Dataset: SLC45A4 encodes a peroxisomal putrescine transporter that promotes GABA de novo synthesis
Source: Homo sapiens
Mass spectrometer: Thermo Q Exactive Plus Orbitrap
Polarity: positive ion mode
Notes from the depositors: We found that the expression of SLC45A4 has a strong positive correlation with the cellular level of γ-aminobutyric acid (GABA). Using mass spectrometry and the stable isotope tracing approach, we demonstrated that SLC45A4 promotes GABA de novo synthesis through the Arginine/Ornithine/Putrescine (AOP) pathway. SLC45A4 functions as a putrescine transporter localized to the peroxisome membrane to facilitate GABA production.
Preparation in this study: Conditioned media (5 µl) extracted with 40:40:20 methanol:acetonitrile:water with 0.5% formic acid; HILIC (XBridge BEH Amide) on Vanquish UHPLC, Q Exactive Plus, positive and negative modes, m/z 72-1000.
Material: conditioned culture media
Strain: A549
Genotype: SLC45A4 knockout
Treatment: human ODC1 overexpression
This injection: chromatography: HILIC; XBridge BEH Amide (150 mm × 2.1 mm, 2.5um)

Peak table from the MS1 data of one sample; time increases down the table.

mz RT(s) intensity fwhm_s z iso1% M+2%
182.081 119 2.2e5 4 - - -
270.155 119 2.1e5 5 - - -
522.356 119 2.0e5 4 1 30 -
358.207 119 2.0e5 5 - - -
138.091 119 2.0e5 7 - - -
209.103 119 1.7e5 6 - - -
443.272 119 1.5e5 5 2 45 -
297.217 119 1.5e5 6 - - -
719.466 119 1.4e5 5 2 84 -
736.432 119 1.4e5 4 1 37 -
157.170 119 1.3e5 5 - - -
416.286 119 1.2e5 4 - - -
126.066 119 1.2e5 5 - - -
182.118 119 1.2e5 10 - - -
207.144 119 1.1e5 4 - - -
437.291 119 1.1e5 6 - - -
191.091 119 9.9e4 5 - - -
693.410 119 9.9e4 4 - - -
176.071 119 9.4e4 3 - - -
459.304 119 9.0e4 4 - - -
168.102 119 8.4e4 10 - - -
807.518 119 8.0e4 5 - - -
172.058 119 7.6e4 14 - - -
343.295 119 7.4e4 4 - - -
263.121 119 7.2e4 4 - - -
146.060 119 7.2e4 4 - - -
724.469 119 7.0e4 4 - - -
141.102 119 5.8e4 19 - - -
156.102 119 5.8e4 10 - - -
316.175 119 5.4e4 2 - - -
703.574 119 5.4e4 3 - - -
355.332 119 5.0e4 2 - - -
135.067 119 4.7e4 3 - - -
185.129 119 4.6e4 8 - - -
186.113 119 4.1e4 10 - - -
160.043 120 2.3e5 4 - - -
156.138 120 2.1e5 5 - - -
201.196 120 1.4e5 4 - - -
231.084 120 1.4e5 10 - - -
328.212 120 1.2e5 4 - - -
